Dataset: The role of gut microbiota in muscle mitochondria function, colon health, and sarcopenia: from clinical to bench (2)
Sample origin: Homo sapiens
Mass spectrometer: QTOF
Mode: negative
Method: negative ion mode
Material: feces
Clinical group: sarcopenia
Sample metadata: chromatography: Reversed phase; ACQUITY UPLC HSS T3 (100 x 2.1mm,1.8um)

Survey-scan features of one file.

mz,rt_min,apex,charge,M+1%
158.061,4.08,5.0e3,1,14
146.061,4.08,1.8e3,-,-
174.056,4.08,1.7e3,-,-
328.930,4.08,1.3e3,-,-
349.119,4.08,1.3e3,1,20
236.056,4.08,1.2e3,-,-
567.313,4.10,1.4e3,-,-
101.061,4.12,3.2e4,1,4
367.211,4.17,2.6e3,1,27
231.123,4.20,1.2e3,-,-
485.275,4.24,2.3e4,1,20
521.251,4.24,1.8e3,1,22
583.241,4.24,1.3e3,-,-
548.270,4.25,3.8e3,1,26
369.191,4.25,1.8e3,1,20
101.061,4.27,7.0e4,1,4
271.191,4.27,1.3e3,-,-
183.064,4.27,1.2e3,-,-
289.905,4.28,2.7e3,1,20
315.123,4.28,1.6e3,-,-
165.042,4.28,3.9e3,-,-
157.087,4.28,1.9e3,-,-
165.072,4.33,2.1e4,1,10
121.082,4.33,1.4e4,1,7
194.928,4.33,1.2e3,-,-
164.066,4.33,1.2e3,-,-
195.811,4.36,9.2e3,-,-
243.123,4.38,1.7e3,-,-
335.161,4.38,1.3e3,-,-
278.990,4.41,1.9e4,-,-
235.000,4.41,1.8e4,1,10
174.997,4.41,4.7e3,1,12
279.990,4.41,2.5e3,-,-
245.139,4.41,2.4e3,-,-
150.002,4.41,2.0e3,-,-
323.975,4.41,1.3e3,-,-
248.979,4.41,1.3e3,-,-
280.986,4.41,1.3e3,-,-
187.098,4.42,1.8e4,1,7
125.097,4.42,1.5e3,-,-
267.091,4.43,1.7e4,1,10
483.259,4.43,9.6e3,1,22
546.254,4.43,1.4e3,-,-
487.236,4.45,1.2e3,-,-
235.139,4.48,5.8e3,1,12
121.029,4.49,2.3e3,-,-
229.108,4.49,1.9e3,-,-
209.949,4.54,1.9e3,-,-
467.264,4.54,1.5e3,-,-
159.102,4.59,5.4e3,-,-
295.886,4.60,2.5e3,-,-
271.191,4.60,2.0e3,-,-
217.048,4.60,1.7e3,-,-
91.056,4.61,8.6e4,1,4
317.150,4.61,1.4e4,1,16
135.046,4.61,2.8e3,-,-
293.079,4.61,2.1e3,1,19
297.883,4.61,1.9e3,-,-
220.022,4.61,1.7e3,-,-
380.146,4.62,1.4e3,-,-
445.189,4.64,1.4e3,-,-
257.129,4.67,1.2e3,-,-
389.124,4.68,1.8e3,1,24
297.097,4.69,1.3e3,-,-
283.118,4.72,3.5e3,1,17
589.303,4.73,1.1e5,1,26
652.297,4.73,9.2e3,1,33
243.124,4.73,4.7e3,1,12
687.269,4.73,3.7e3,1,38
674.278,4.73,1.3e3,1,43
545.312,4.73,1.3e3,1,38
317.150,4.74,1.0e4,1,15
199.098,4.74,4.8e3,1,10
625.278,4.74,2.4e3,1,33
380.146,4.74,2.3e3,1,19
623.307,4.74,1.5e3,1,35
155.107,4.74,1.3e3,-,-
339.108,4.77,1.5e3,1,18
417.158,4.79,1.2e4,1,16
221.843,4.89,4.4e3,-,-
219.845,4.92,7.1e3,-,-
138.019,4.92,1.3e3,-,-
253.050,4.96,4.8e3,1,13
201.113,4.97,5.7e3,1,12
343.085,5.00,2.5e3,1,17
227.035,5.01,2.6e3,1,14
255.066,5.01,1.7e3,-,-
193.087,5.07,1.7e4,1,9
353.928,5.07,1.3e3,-,-
355.925,5.07,1.2e3,-,-
199.805,5.09,4.9e3,-,-
469.279,5.12,1.8e3,1,25
305.081,5.15,3.5e4,1,5
376.103,5.16,1.8e4,1,14
313.108,5.16,1.6e4,1,15
349.084,5.16,2.4e3,1,21
427.100,5.16,1.4e3,-,-
395.209,5.18,3.5e3,1,18
171.102,5.23,2.5e3,-,-
357.101,5.25,1.3e4,1,14
259.816,5.26,1.9e3,-,-
188.072,5.30,6.2e3,1,11
127.077,5.31,4.3e4,1,6
197.808,5.31,1.0e4,-,-
583.292,5.31,1.3e3,1,25
421.258,5.33,1.3e3,-,-
149.061,5.35,1.6e5,1,5
231.064,5.35,1.9e3,-,-
234.038,5.35,1.3e3,-,-
311.899,5.35,1.2e3,-,-
307.050,5.35,1.2e3,-,-
309.901,5.36,1.2e3,-,-
173.118,5.36,7.1e3,1,10
393.064,5.38,3.7e3,1,23
377.069,5.44,2.6e3,1,17
251.128,5.47,2.0e3,1,18
271.061,5.51,1.8e4,1,13
431.901,5.51,1.3e3,-,-
174.997,5.52,1.9e3,-,-
353.232,5.57,2.9e3,1,23
257.819,5.58,6.1e3,-,-
429.194,5.60,2.0e3,1,24
255.822,5.61,6.4e3,-,-
215.129,5.61,2.5e3,-,-
369.173,5.63,3.1e3,1,19
170.997,5.64,5.4e3,1,6
345.227,5.65,2.8e3,1,19
413.199,5.65,1.3e3,1,27
444.181,5.65,1.2e3,-,-
403.269,5.66,2.4e3,1,18
445.188,5.66,1.3e3,-,-
129.092,5.66,1.2e3,-,-
269.045,5.70,3.2e4,1,12
429.886,5.71,1.8e3,1,17
204.100,5.75,2.7e4,1,11
407.279,5.75,2.2e3,1,24
227.129,5.77,8.2e3,1,12
242.176,5.80,5.4e3,1,14
485.220,5.84,2.1e3,1,31
498.288,5.84,1.8e3,1,34
360.108,5.85,3.2e4,1,15
297.113,5.85,1.8e4,1,14
333.089,5.85,8.8e3,1,16
421.977,5.85,1.5e3,-,-
61.989,5.85,5.5e3,-,-
411.105,5.85,3.4e3,1,15
407.279,5.85,1.7e3,1,23
457.953,5.85,1.6e3,1,22
514.284,5.86,3.6e4,1,22
329.232,5.87,4.3e3,1,19
464.301,6.01,9.8e4,1,20
527.296,6.01,4.4e3,1,25
929.607,6.01,2.8e3,1,49
562.267,6.01,2.3e3,1,32
549.277,6.01,1.6e3,1,33
522.259,6.01,1.2e3,1,29
229.144,6.05,2.7e4,1,9
185.118,6.05,2.2e3,-,-
211.133,6.05,1.2e3,-,-
187.134,6.07,6.4e3,1,12
448.305,6.07,5.9e3,1,23
487.235,6.09,2.2e3,1,28
465.248,6.11,4.7e3,1,24
261.066,6.11,3.3e3,1,16
161.036,6.17,1.1e4,1,8
407.279,6.18,2.3e3,1,30
229.144,6.18,1.4e3,-,-
498.288,6.19,1.5e3,-,-
249.015,6.25,2.1e3,-,-
261.066,6.27,3.3e3,1,18
307.118,6.28,1.7e3,1,24
469.226,6.30,1.9e4,1,20
371.116,6.30,1.4e3,-,-
405.263,6.31,4.9e3,1,24
496.272,6.34,4.0e3,1,30
553.318,6.37,1.5e3,1,42
143.108,6.40,2.1e3,-,-
367.157,6.41,3.9e3,1,24
448.305,6.44,1.2e3,-,-
469.226,6.51,2.0e4,1,20
385.132,6.55,3.8e3,1,17
446.290,6.56,8.0e3,1,24
219.977,6.61,2.9e3,-,-
469.225,6.67,1.7e4,1,20
239.060,6.69,8.8e3,1,19
223.028,6.69,6.6e3,-,-
255.159,6.69,2.9e3,1,14
224.028,6.69,1.3e3,-,-
222.952,6.69,1.5e3,-,-
201.149,6.72,6.8e3,1,12
375.184,6.74,2.2e3,-,-
199.133,6.75,2.2e3,-,-
227.129,6.76,2.8e3,-,-
498.288,6.78,2.7e4,1,19
399.148,6.79,2.7e4,1,15
141.017,6.82,1.3e3,-,-
469.226,6.83,1.5e4,1,22
227.129,6.85,1.3e4,1,10
407.280,6.89,4.9e4,1,18
443.256,6.89,1.8e4,1,20
470.275,6.89,7.6e3,-,-
815.565,6.89,5.3e3,1,43
61.989,6.89,4.8e3,-,-
492.256,6.89,1.3e3,-,-
391.284,6.90,1.5e3,1,33
448.306,6.96,5.3e4,1,18
511.301,6.96,6.2e3,1,27
533.282,6.96,1.2e3,-,-
471.242,7.00,9.8e4,1,18
493.222,7.01,1.7e3,1,27
556.218,7.01,1.2e3,-,-
591.317,7.03,5.0e3,1,30
257.176,7.03,3.7e3,1,16
654.310,7.03,1.4e3,1,39
551.303,7.04,1.4e3,1,29
498.288,7.05,6.1e3,1,28
391.284,7.08,7.1e3,1,19
451.305,7.08,4.1e3,1,26
427.261,7.08,2.0e3,1,22
553.319,7.08,6.7e3,1,27
448.306,7.15,2.1e4,1,21
511.300,7.15,1.4e3,-,-
591.317,7.17,8.0e3,1,27
589.301,7.17,3.7e3,1,31
654.311,7.17,2.3e3,1,33
627.292,7.17,1.5e3,1,49
293.175,7.18,2.1e3,1,19
153.868,7.18,1.2e3,-,-
157.123,7.22,2.0e3,-,-
389.269,7.23,1.3e4,1,21
225.926,7.28,2.0e3,-,-
215.165,7.29,8.3e3,1,13
337.238,7.32,6.2e3,1,24
146.966,7.32,1.6e3,-,-
211.946,7.32,1.5e3,-,-
213.149,7.33,1.8e3,1,18
209.949,7.38,1.0e4,1,14
243.899,7.38,6.5e3,-,-
217.003,7.38,4.2e3,-,-
245.895,7.41,2.3e3,-,-
454.279,7.45,1.3e3,1,29
391.285,7.46,3.8e4,1,18
427.261,7.46,7.3e3,-,-
783.575,7.46,1.7e3,1,44
389.268,7.51,4.0e3,1,27
449.290,7.51,1.9e3,1,20
476.261,7.54,1.3e3,1,32
391.285,7.55,6.5e4,1,17
427.261,7.55,1.6e4,1,19
783.575,7.55,4.4e3,1,52
552.125,7.55,1.5e3,-,-
61.989,7.57,7.3e3,-,-
437.240,7.57,8.5e3,1,18
374.244,7.57,2.6e3,1,25
410.221,7.57,2.0e3,1,21
434.265,7.57,1.4e3,-,-
239.129,7.60,1.9e3,-,-
424.246,7.64,7.7e3,1,42
389.269,7.65,4.0e4,1,17
779.544,7.65,2.6e3,1,55
449.290,7.65,2.2e3,1,29
471.241,7.67,1.6e3,1,31
157.123,7.69,4.4e3,1,10
473.217,7.72,1.2e4,1,21
449.172,7.72,3.5e3,1,26
59.015,7.72,2.0e3,-,-
313.237,7.74,2.2e3,1,22
436.336,7.75,2.2e3,-,-
387.253,7.79,3.3e3,1,22
211.946,7.80,1.5e3,-,-
216.880,7.80,1.2e3,-,-
438.261,7.81,1.3e3,1,25
313.238,7.84,3.4e3,1,15
197.906,7.85,1.7e3,-,-
389.268,7.87,1.8e3,1,19
209.949,7.88,9.6e3,1,16
171.139,7.89,2.6e3,-,-
427.178,7.91,5.7e3,1,22
229.181,7.91,4.9e3,1,13
227.165,7.91,1.3e3,-,-
453.230,7.98,6.9e3,1,27
438.262,7.99,3.1e4,1,16
243.899,8.03,7.9e3,-,-
537.324,8.11,2.4e3,1,29
391.285,8.11,1.2e4,1,19
427.261,8.11,3.4e3,1,25
783.574,8.11,1.5e3,1,41
451.305,8.12,6.9e3,1,22
438.262,8.15,7.4e4,1,15
877.529,8.15,2.8e3,1,42
538.186,8.15,2.4e3,1,31
241.217,8.15,2.3e3,-,-
523.238,8.15,1.8e3,1,23
245.895,8.21,2.8e3,-,-
209.949,8.21,8.6e3,1,15
455.246,8.26,3.0e3,1,29
805.556,8.29,2.0e3,1,45
449.243,8.29,1.7e3,1,27
391.285,8.30,1.1e5,1,17
783.577,8.30,8.8e4,1,41
427.262,8.30,7.1e4,1,17
454.280,8.30,1.2e4,1,25
61.989,8.30,9.2e3,-,-
491.209,8.30,7.3e3,1,34
476.263,8.30,4.3e3,1,20
576.187,8.30,1.2e3,1,35
781.559,8.32,1.2e3,1,45
134.895,8.33,2.4e4,1,10
425.245,8.34,2.4e3,1,26
536.261,8.35,2.2e4,1,46
874.684,8.35,1.9e4,1,36
389.268,8.35,5.2e3,1,25
472.312,8.35,3.6e3,1,36
521.313,8.35,2.7e3,1,42
452.264,8.35,1.7e3,1,25
436.337,8.36,1.5e5,1,39
499.332,8.36,7.3e4,1,37
873.679,8.36,2.1e4,-,-
550.328,8.36,2.8e3,1,43
315.253,8.36,1.3e3,-,-
895.659,8.36,1.2e3,1,83
435.329,8.36,1.2e3,-,-
185.154,8.46,2.3e3,1,13
422.267,8.47,5.2e3,1,19
245.895,8.49,2.6e3,-,-
452.277,8.49,2.5e3,1,22
243.196,8.50,2.9e3,-,-
243.899,8.52,6.9e3,-,-
209.949,8.56,6.6e3,-,-
225.926,8.59,1.2e3,-,-
118.919,8.67,3.7e3,-,-
452.278,8.68,5.4e4,1,14
552.201,8.68,3.2e3,1,29
255.232,8.68,1.5e3,-,-
905.560,8.69,2.3e3,1,45
537.254,8.69,1.3e3,1,27
271.227,8.78,1.5e3,-,-
554.344,8.78,1.5e3,1,34
537.323,8.81,3.8e3,1,30
197.906,8.82,1.5e3,-,-
239.067,8.82,1.5e3,-,-
209.949,8.85,4.7e3,1,14
495.277,8.89,2.4e3,1,28
455.245,8.91,1.6e3,-,-
478.292,8.98,4.1e3,1,30
199.170,9.02,1.7e3,-,-
436.282,9.03,8.0e3,1,18
257.211,9.03,1.3e3,-,-
321.243,9.10,3.2e3,1,20
114.934,9.19,2.0e3,-,-
297.243,9.25,1.5e3,1,24
116.929,9.27,5.5e4,-,-
411.265,9.27,2.0e3,1,25
375.290,9.28,2.9e4,1,18
117.929,9.28,4.9e3,-,-
751.586,9.28,4.0e3,1,47
243.899,9.36,3.0e3,-,-
535.308,9.37,1.3e3,1,33
351.253,9.45,2.2e3,1,19
495.276,9.50,1.4e3,1,39
199.170,9.56,1.5e3,-,-
213.186,9.56,1.2e3,-,-
205.159,9.59,2.2e3,-,-
249.186,9.63,1.4e3,-,-
537.323,9.65,1.3e3,1,41
299.258,9.71,1.6e3,-,-
375.290,9.74,1.5e4,1,20
751.586,9.74,1.3e4,1,44
99.926,9.74,1.1e4,1,11
475.214,9.74,6.3e3,1,33
411.266,9.74,4.8e3,1,22
435.310,9.74,3.8e3,1,24
460.266,9.74,1.4e3,1,29
134.895,9.75,5.2e4,1,8
403.280,9.75,1.2e3,1,29
299.259,9.84,7.1e4,1,14
384.235,9.84,1.9e3,1,20
335.235,9.85,7.2e3,1,15
381.260,9.85,1.3e3,1,25
373.274,9.93,4.5e3,1,24
213.186,9.97,2.5e3,-,-
297.243,10.09,1.5e4,1,15
216.853,10.45,1.2e3,-,-
277.216,10.51,5.0e3,1,17
283.263,10.57,5.4e3,1,20
277.216,10.62,3.0e3,1,19
982.987,10.79,1.8e3,-,-
234.819,10.96,1.9e3,-,-
134.895,11.05,1.1e5,1,8
158.939,11.05,2.0e4,1,10
161.914,11.05,7.0e3,-,-
279.232,11.05,2.4e3,1,20
137.892,11.05,2.2e3,-,-
114.949,11.05,1.9e3,-,-
115.921,11.06,9.8e3,-,-
132.900,11.06,2.8e3,-,-
255.232,11.56,1.3e3,-,-
132.900,11.71,1.5e3,-,-
134.894,11.72,4.5e4,1,8
158.939,11.72,1.9e4,1,10
